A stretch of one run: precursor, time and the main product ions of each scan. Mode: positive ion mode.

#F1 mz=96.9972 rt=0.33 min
| m/e | INTENSITY |
| --- | --- |
| 78.986 | 17 |
| 68.982 | 100 |
| 60.986 | 21 |

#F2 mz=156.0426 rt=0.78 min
| m/e | INTENSITY |
| --- | --- |
| 156.045 | 58 |
| 142.911 | 43 |
| 128.957 | 23 |
| 124.948 | 62 |
| 120.954 | 36 |
| 119.963 | 44 |
| 116.927 | 25 |
| 112.054 | 31 |
| 109.948 | 30 |
| 96.008 | 30 |
| 95.010 | 94 |
| 92.989 | 28 |
| 89.969 | 100 |
| 58.958 | 45 |

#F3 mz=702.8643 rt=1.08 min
| m/e | INTENSITY |
| --- | --- |
| 430.914 | 19 |
| 362.927 | 24 |
| 294.940 | 10 |
| 226.952 | 100 |
| 158.964 | 12 |
| 90.977 | 8 |

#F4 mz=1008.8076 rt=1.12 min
| m/e | INTENSITY |
| --- | --- |
| 982.709 | 34 |
| 974.631 | 36 |
| 956.662 | 31 |
| 792.747 | 43 |
| 781.757 | 79 |
| 748.737 | 26 |
| 690.773 | 41 |
| 600.807 | 26 |
| 526.848 | 31 |
| 362.924 | 28 |
| 242.928 | 25 |
| 226.953 | 99 |
| 158.963 | 100 |
| 122.925 | 46 |

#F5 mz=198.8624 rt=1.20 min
| m/e | INTENSITY |
| --- | --- |
| 198.863 | 100 |
| 82.943 | 30 |
| 80.948 | 95 |

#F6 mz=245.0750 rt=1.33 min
| m/e | INTENSITY |
| --- | --- |
| 245.075 | 100 |
| 227.259 | 2 |
| 186.909 | 30 |
| 143.086 | 1 |
| 143.034 | 23 |
| 142.950 | 25 |

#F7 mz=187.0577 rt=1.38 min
| m/e | INTENSITY |
| --- | --- |
| 187.060 | 100 |
| 129.150 | 5 |
| 122.951 | 19 |
| 80.950 | 58 |

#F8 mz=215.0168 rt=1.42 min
| m/e | INTENSITY |
| --- | --- |
| 196.882 | 100 |
| 159.308 | 8 |

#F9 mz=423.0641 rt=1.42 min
| m/e | INTENSITY |
| --- | --- |
| 365.107 | 100 |
| 203.053 | 16 |
| 185.042 | 12 |

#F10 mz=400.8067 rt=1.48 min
| m/e | INTENSITY |
| --- | --- |
| 400.805 | 100 |
| 382.972 | 10 |
| 382.821 | 8 |
| 364.828 | 100 |
| 362.776 | 10 |
| 302.938 | 6 |
| 284.840 | 7 |

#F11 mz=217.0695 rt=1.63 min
| m/e | INTENSITY |
| --- | --- |
| 217.071 | 100 |
| 180.931 | 4 |
| 180.899 | 20 |
| 154.144 | 4 |
| 112.078 | 31 |
| 98.921 | 5 |
| 88.086 | 4 |
| 88.076 | 10 |

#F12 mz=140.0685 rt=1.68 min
| m/e | INTENSITY |
| --- | --- |
| 140.066 | 75 |
| 96.078 | 100 |
| 82.963 | 7 |
| 82.944 | 51 |
| 81.044 | 10 |
| 80.993 | 12 |
| 80.946 | 30 |
| 65.086 | 7 |
| 62.998 | 18 |

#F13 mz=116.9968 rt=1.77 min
| m/e | INTENSITY |
| --- | --- |
| 116.998 | 76 |
| 84.959 | 100 |

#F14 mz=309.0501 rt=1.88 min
| m/e | INTENSITY |
| --- | --- |
| 219.019 | 22 |
| 201.008 | 8 |
| 174.992 | 11 |
| 173.013 | 100 |
| 155.001 | 6 |
| 145.016 | 20 |
| 135.004 | 20 |
| 128.986 | 50 |
| 100.993 | 15 |

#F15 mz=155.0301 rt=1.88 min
| m/e | INTENSITY |
| --- | --- |
| 129.987 | 5 |
| 128.986 | 61 |
| 111.981 | 6 |
| 110.976 | 86 |
| 100.992 | 95 |
| 87.009 | 12 |
| 82.979 | 5 |
| 79.999 | 7 |
| 74.976 | 10 |
| 66.985 | 12 |
| 64.997 | 100 |
| 56.965 | 32 |
| 55.018 | 74 |
| 50.981 | 10 |

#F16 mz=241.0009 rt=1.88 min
| m/e | INTENSITY |
| --- | --- |
| 205.032 | 11 |
| 187.022 | 14 |
| 177.039 | 12 |
| 168.978 | 29 |
| 167.032 | 6 |
| 167.014 | 26 |
| 159.017 | 12 |
| 157.037 | 27 |
| 150.968 | 52 |
| 143.028 | 16 |
| 142.948 | 100 |
| 141.020 | 7 |

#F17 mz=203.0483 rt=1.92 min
| m/e | INTENSITY |
| --- | --- |
| 157.034 | 15 |
| 139.025 | 57 |
| 130.991 | 8 |
| 129.988 | 12 |
| 129.036 | 10 |
| 121.014 | 8 |
| 113.021 | 100 |
| 113.007 | 24 |
| 103.024 | 9 |
| 100.076 | 10 |
| 98.057 | 8 |
| 94.999 | 13 |
| 85.029 | 77 |
| 85.012 | 17 |

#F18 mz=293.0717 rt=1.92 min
| m/e | INTENSITY |
| --- | --- |
| 185.028 | 20 |
| 175.045 | 19 |
| 157.035 | 100 |
| 139.022 | 27 |
| 67.001 | 5 |

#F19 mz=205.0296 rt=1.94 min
| m/e | INTENSITY |
| --- | --- |
| 187.016 | 14 |
| 177.023 | 10 |
| 169.006 | 10 |
| 146.054 | 16 |
| 145.105 | 10 |
| 145.051 | 13 |
| 133.009 | 58 |
| 114.998 | 100 |
| 114.963 | 6 |
| 105.012 | 7 |
| 86.033 | 30 |
| 85.029 | 65 |
| 61.085 | 19 |
| 60.079 | 25 |

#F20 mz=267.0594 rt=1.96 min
| m/e | INTENSITY |
| --- | --- |
| 267.058 | 92 |
| 258.165 | 6 |
| 248.941 | 60 |
| 221.008 | 60 |
| 176.925 | 28 |
| 146.018 | 32 |
| 132.986 | 79 |
| 131.002 | 34 |
| 113.033 | 17 |
| 104.992 | 22 |
| 104.910 | 32 |
| 102.975 | 42 |
| 100.992 | 100 |

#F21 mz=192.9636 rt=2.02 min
| m/e | INTENSITY |
| --- | --- |
| 192.963 | 71 |
| 174.991 | 41 |
| 161.003 | 24 |
| 142.993 | 9 |
| 137.000 | 8 |
| 135.004 | 100 |
| 80.963 | 7 |
| 80.949 | 11 |

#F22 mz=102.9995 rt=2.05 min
| m/e | INTENSITY |
| --- | --- |
| 103.001 | 67 |
| 84.960 | 100 |
| 70.981 | 6 |

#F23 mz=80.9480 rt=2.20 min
| m/e | INTENSITY |
| --- | --- |
| 81.018 | 13 |
| 80.974 | 23 |
| 80.948 | 100 |

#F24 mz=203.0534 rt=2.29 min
| m/e | INTENSITY |
| --- | --- |
| 203.051 | 87 |
| 170.917 | 26 |
| 166.994 | 36 |
| 166.965 | 31 |
| 152.977 | 84 |
| 140.936 | 26 |
| 138.962 | 52 |
| 137.062 | 49 |
| 134.944 | 34 |
| 115.920 | 84 |
| 101.058 | 36 |
| 100.072 | 66 |
| 82.943 | 75 |
| 80.947 | 100 |

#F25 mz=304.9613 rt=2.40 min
| m/e | INTENSITY |
| --- | --- |
| 287.931 | 16 |
| 286.955 | 8 |
| 269.025 | 6 |
| 261.959 | 8 |
| 255.261 | 5 |
| 255.006 | 13 |
| 254.847 | 7 |
| 251.104 | 5 |
| 221.130 | 14 |
| 206.980 | 16 |
| 188.018 | 12 |
| 136.933 | 100 |
| 136.073 | 8 |
| 118.921 | 11 |

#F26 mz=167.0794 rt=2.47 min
| m/e | INTENSITY |
| --- | --- |
| 167.078 | 24 |
| 148.956 | 10 |
| 144.959 | 15 |
| 138.965 | 6 |
| 130.947 | 5 |
| 121.048 | 9 |
| 120.954 | 100 |
| 116.993 | 20 |
| 106.975 | 5 |
| 104.960 | 11 |
| 102.940 | 18 |

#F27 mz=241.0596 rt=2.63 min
| m/e | INTENSITY |
| --- | --- |
| 204.900 | 7 |
| 204.890 | 9 |
| 181.026 | 100 |
| 177.999 | 4 |
| 174.876 | 5 |
| 142.944 | 9 |
| 136.928 | 5 |
| 124.936 | 6 |
| 118.919 | 4 |
| 113.025 | 4 |
| 84.961 | 5 |
| 61.040 | 75 |
| 58.065 | 7 |

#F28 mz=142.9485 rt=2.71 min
| m/e | INTENSITY |
| --- | --- |
| 142.949 | 100 |
| 124.991 | 2 |
| 115.023 | 1 |
| 115.006 | 4 |
| 107.026 | 10 |
| 101.023 | 3 |
| 97.967 | 2 |
| 83.021 | 2 |
| 82.940 | 2 |
| 59.007 | 6 |
| 56.965 | 4 |
| 53.038 | 6 |

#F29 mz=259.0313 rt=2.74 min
| m/e | INTENSITY |
| --- | --- |
| 241.021 | 72 |
| 223.008 | 100 |
| 208.925 | 11 |
| 197.032 | 26 |
| 195.019 | 36 |
| 194.963 | 9 |
| 178.983 | 6 |
| 158.914 | 8 |
| 141.016 | 65 |
| 141.003 | 48 |
| 125.010 | 9 |
| 113.009 | 23 |
| 94.997 | 11 |
| 67.064 | 13 |

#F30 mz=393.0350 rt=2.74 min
| m/e | INTENSITY |
| --- | --- |
| 275.006 | 42 |
| 256.998 | 16 |
| 156.981 | 100 |
| 138.968 | 5 |

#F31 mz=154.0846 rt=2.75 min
| m/e | INTENSITY |
| --- | --- |
| 81.783 | 5 |
| 77.259 | 10 |
| 61.030 | 5 |
| 60.988 | 100 |
| 55.016 | 8 |

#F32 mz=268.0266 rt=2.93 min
| m/e | INTENSITY |
| --- | --- |
| 250.011 | 15 |
| 231.931 | 4 |
| 222.033 | 11 |
| 217.938 | 5 |
| 208.951 | 8 |
| 204.865 | 20 |
| 199.940 | 10 |
| 181.950 | 4 |
| 180.899 | 14 |
| 152.058 | 36 |
| 136.931 | 100 |
| 136.061 | 27 |
| 107.018 | 21 |

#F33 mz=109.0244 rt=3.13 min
| m/e | INTENSITY |
| --- | --- |
| 109.023 | 87 |
| 107.008 | 16 |
| 100.033 | 6 |
| 95.007 | 24 |
| 90.980 | 100 |
| 79.014 | 47 |
| 76.929 | 36 |
| 63.026 | 7 |

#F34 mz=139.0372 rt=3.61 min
| m/e | INTENSITY |
| --- | --- |
| 121.006 | 22 |
| 120.962 | 36 |
| 106.947 | 20 |
| 98.086 | 7 |
| 97.957 | 16 |
| 93.045 | 15 |
| 88.981 | 17 |
| 84.956 | 7 |
| 80.945 | 19 |
| 79.019 | 10 |
| 78.986 | 14 |
| 77.017 | 44 |
| 74.930 | 100 |
| 72.988 | 23 |

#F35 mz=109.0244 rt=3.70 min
| m/e | INTENSITY |
| --- | --- |
| 109.025 | 100 |
| 90.981 | 62 |
| 80.950 | 14 |
| 80.921 | 5 |
| 79.020 | 17 |
| 76.998 | 18 |
| 76.927 | 41 |
| 74.928 | 11 |

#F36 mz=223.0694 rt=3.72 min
| m/e | INTENSITY |
| --- | --- |
| 205.034 | 11 |
| 187.094 | 48 |
| 172.945 | 12 |
| 169.078 | 18 |
| 168.906 | 16 |
| 164.923 | 9 |
| 163.036 | 100 |
| 145.026 | 53 |
| 127.074 | 14 |
| 113.020 | 35 |
| 94.976 | 11 |
| 88.964 | 26 |
| 84.961 | 71 |
| 69.070 | 21 |

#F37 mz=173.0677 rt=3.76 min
| m/e | INTENSITY |
| --- | --- |
| 155.053 | 11 |
| 154.973 | 19 |
| 140.950 | 11 |
| 137.045 | 6 |
| 136.933 | 10 |
| 128.942 | 7 |
| 124.963 | 12 |
| 118.920 | 8 |
| 106.955 | 11 |
| 98.992 | 100 |
| 86.992 | 16 |
| 76.927 | 9 |
| 69.070 | 22 |
| 68.982 | 73 |

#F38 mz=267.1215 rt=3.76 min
| m/e | INTENSITY |
| --- | --- |
| 234.910 | 13 |
| 231.144 | 6 |
| 221.069 | 10 |
| 218.933 | 11 |
| 213.133 | 15 |
| 205.906 | 6 |
| 163.037 | 100 |
| 157.072 | 11 |
| 145.071 | 56 |
| 145.027 | 22 |
| 139.987 | 13 |
| 139.928 | 9 |
| 139.058 | 10 |
| 136.930 | 22 |

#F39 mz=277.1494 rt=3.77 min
| m/e | INTENSITY |
| --- | --- |
| 226.907 | 10 |
| 173.067 | 100 |
| 172.937 | 4 |
| 171.065 | 5 |
| 155.053 | 14 |
| 124.992 | 6 |
| 101.009 | 5 |
| 98.994 | 44 |

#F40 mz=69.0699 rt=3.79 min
| m/e | INTENSITY |
| --- | --- |
| 69.069 | 100 |
| 53.090 | 13 |

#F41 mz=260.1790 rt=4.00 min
| m/e | INTENSITY |
| --- | --- |
| 260.180 | 76 |
| 242.924 | 4 |
| 242.859 | 5 |
| 241.988 | 7 |
| 228.881 | 6 |
| 216.998 | 7 |
| 200.145 | 100 |
| 196.857 | 10 |
| 98.094 | 4 |

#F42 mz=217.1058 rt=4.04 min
| m/e | INTENSITY |
| --- | --- |
| 217.105 | 100 |
| 184.959 | 10 |
| 166.956 | 11 |
| 157.900 | 15 |
| 156.949 | 11 |
| 145.029 | 9 |
| 141.034 | 10 |
| 138.929 | 20 |
| 138.897 | 12 |
| 120.977 | 15 |
| 112.989 | 10 |
| 84.960 | 21 |
| 61.040 | 16 |
| 56.965 | 9 |

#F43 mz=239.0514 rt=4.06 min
| m/e | INTENSITY |
| --- | --- |
| 222.147 | 5 |
| 220.924 | 5 |
| 208.016 | 5 |
| 206.910 | 7 |
| 203.004 | 7 |
| 198.883 | 6 |
| 184.907 | 6 |
| 179.018 | 13 |
| 154.936 | 6 |
| 143.041 | 100 |
| 118.985 | 18 |
| 83.008 | 11 |
| 80.947 | 10 |
| 57.033 | 4 |

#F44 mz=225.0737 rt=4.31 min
| m/e | INTENSITY |
| --- | --- |
| 206.881 | 14 |
| 192.937 | 43 |
| 178.951 | 25 |
| 178.895 | 10 |
| 163.009 | 4 |
| 161.015 | 14 |
| 160.966 | 9 |
| 160.935 | 13 |
| 156.952 | 8 |
| 146.960 | 13 |
| 134.920 | 8 |
| 84.959 | 100 |
| 80.950 | 7 |

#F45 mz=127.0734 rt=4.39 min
| m/e | INTENSITY |
| --- | --- |
| 118.921 | 7 |
| 109.027 | 24 |
| 95.898 | 8 |
| 95.008 | 100 |
| 92.992 | 58 |
| 89.017 | 14 |
| 82.065 | 8 |
| 81.035 | 9 |
| 79.013 | 62 |
| 76.998 | 74 |
| 76.927 | 47 |
| 75.001 | 59 |
| 64.995 | 26 |
| 54.946 | 19 |

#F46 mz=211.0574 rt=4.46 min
| m/e | INTENSITY |
| --- | --- |
| 211.059 | 100 |
| 178.881 | 19 |
| 175.034 | 15 |
| 174.962 | 44 |
| 174.880 | 78 |
| 161.160 | 26 |
| 150.874 | 25 |
| 146.961 | 93 |
| 134.943 | 67 |
| 90.988 | 38 |
| 84.959 | 56 |
| 80.948 | 14 |
| 68.981 | 97 |

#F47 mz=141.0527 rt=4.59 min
| m/e | INTENSITY |
| --- | --- |
| 122.947 | 47 |
| 120.952 | 15 |
| 109.020 | 22 |
| 108.923 | 14 |
| 104.948 | 27 |
| 97.034 | 50 |
| 95.007 | 15 |
| 92.995 | 16 |
| 84.958 | 29 |
| 79.014 | 30 |
| 78.965 | 11 |
| 76.926 | 100 |
| 71.048 | 27 |
| 52.999 | 26 |

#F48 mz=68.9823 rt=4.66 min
| m/e | INTENSITY |
| --- | --- |
| 69.064 | 15 |
| 69.047 | 100 |
| 68.981 | 11 |

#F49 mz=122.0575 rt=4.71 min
| m/e | INTENSITY |
| --- | --- |
| 122.058 | 100 |
| 114.937 | 3 |
| 105.931 | 9 |
| 104.967 | 9 |
| 103.989 | 14 |
| 103.973 | 5 |
| 94.013 | 2 |
| 89.980 | 9 |
| 87.942 | 8 |

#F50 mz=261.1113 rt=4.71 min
| m/e | INTENSITY |
| --- | --- |
| 261.113 | 100 |
| 243.104 | 8 |
| 228.976 | 9 |
| 224.973 | 8 |
| 207.015 | 11 |
| 196.899 | 22 |
| 192.996 | 11 |
| 182.981 | 16 |
| 180.988 | 8 |
| 148.955 | 9 |
| 98.059 | 14 |
| 88.952 | 11 |
| 85.065 | 26 |
| 84.958 | 25 |

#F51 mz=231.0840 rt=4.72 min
| m/e | INTENSITY |
| --- | --- |
| 231.084 | 100 |
| 198.941 | 7 |
| 186.092 | 13 |
| 182.938 | 13 |
| 180.974 | 12 |
| 170.994 | 8 |
| 169.046 | 13 |
| 166.994 | 13 |
| 166.956 | 7 |
| 156.889 | 9 |
| 156.063 | 7 |
| 154.947 | 11 |
| 112.897 | 7 |
| 84.960 | 46 |

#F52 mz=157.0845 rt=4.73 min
| m/e | INTENSITY |
| --- | --- |
| 157.084 | 100 |
| 147.911 | 38 |
| 138.946 | 8 |
| 126.973 | 7 |
| 124.933 | 22 |
| 121.006 | 35 |
| 116.941 | 17 |
| 92.979 | 25 |
| 92.928 | 5 |
| 92.907 | 38 |
| 86.940 | 16 |
| 83.997 | 2 |
| 83.976 | 24 |
| 56.965 | 30 |

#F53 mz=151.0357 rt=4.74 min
| m/e | INTENSITY |
| --- | --- |
| 151.036 | 100 |
| 134.911 | 4 |
| 133.026 | 26 |
| 132.901 | 8 |
| 132.888 | 14 |
| 123.010 | 6 |
| 122.984 | 9 |
| 122.942 | 9 |
| 118.988 | 15 |
| 103.013 | 2 |
| 101.006 | 5 |
| 89.001 | 6 |
| 84.957 | 13 |
| 63.045 | 3 |

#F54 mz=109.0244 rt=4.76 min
| m/e | INTENSITY |
| --- | --- |
| 109.024 | 100 |
| 107.013 | 2 |
| 100.971 | 11 |
| 90.981 | 25 |
| 90.952 | 1 |
| 84.960 | 8 |
| 81.069 | 11 |
| 80.950 | 8 |
| 79.012 | 11 |
| 76.999 | 16 |
| 76.929 | 21 |
| 68.981 | 1 |
| 58.953 | 2 |

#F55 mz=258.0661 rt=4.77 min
| m/e | INTENSITY |
| --- | --- |
| 258.065 | 78 |
| 211.901 | 17 |
| 200.059 | 100 |
| 192.865 | 21 |
| 189.889 | 26 |
| 187.895 | 41 |
| 182.027 | 19 |
| 179.928 | 16 |
| 173.993 | 44 |
| 162.017 | 16 |
| 155.996 | 17 |
| 128.003 | 89 |
| 84.957 | 28 |
| 83.976 | 17 |

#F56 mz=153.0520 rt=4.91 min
| m/e | INTENSITY |
| --- | --- |
| 122.967 | 46 |
| 121.005 | 19 |
| 120.954 | 100 |
| 117.022 | 15 |
| 109.052 | 16 |
| 105.010 | 16 |
| 104.958 | 55 |
| 102.997 | 23 |
| 102.943 | 16 |
| 93.010 | 14 |
| 92.976 | 23 |
| 91.032 | 30 |
| 88.952 | 58 |
| 62.984 | 26 |

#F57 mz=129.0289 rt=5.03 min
| m/e | INTENSITY |
| --- | --- |
| 116.933 | 15 |
| 111.103 | 6 |
| 109.024 | 13 |
| 100.954 | 5 |
| 97.004 | 100 |
| 84.959 | 49 |
| 83.007 | 10 |
| 82.979 | 9 |
| 76.997 | 18 |
| 73.064 | 13 |
| 70.005 | 7 |
| 68.983 | 30 |
| 56.940 | 10 |
| 55.931 | 6 |

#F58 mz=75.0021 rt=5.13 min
| m/e | INTENSITY |
| --- | --- |
| 75.001 | 100 |
| 50.970 | 15 |

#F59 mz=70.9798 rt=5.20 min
| m/e | INTENSITY |
| --- | --- |
| 70.980 | 100 |
| 56.963 | 7 |

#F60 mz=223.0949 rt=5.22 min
| m/e | INTENSITY |
| --- | --- |
| 223.095 | 51 |
| 190.945 | 19 |
| 186.827 | 21 |
| 177.104 | 12 |
| 172.935 | 100 |
| 164.932 | 19 |
| 159.945 | 13 |
| 157.910 | 29 |
| 154.906 | 18 |
| 125.019 | 16 |
| 119.031 | 29 |
| 84.960 | 93 |
| 60.957 | 16 |
| 56.964 | 21 |

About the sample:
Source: Mus musculus
Acquired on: 6545 Q-TOF LC/MS
Sample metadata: extract: chloroform-methanol-water (1:3:1); health: healthy; latitude and longitude as deposited: 40.00 N, 83.02 W; material: bronchoalveolar lavage fluid; treatment: no ARDS, untreated
Data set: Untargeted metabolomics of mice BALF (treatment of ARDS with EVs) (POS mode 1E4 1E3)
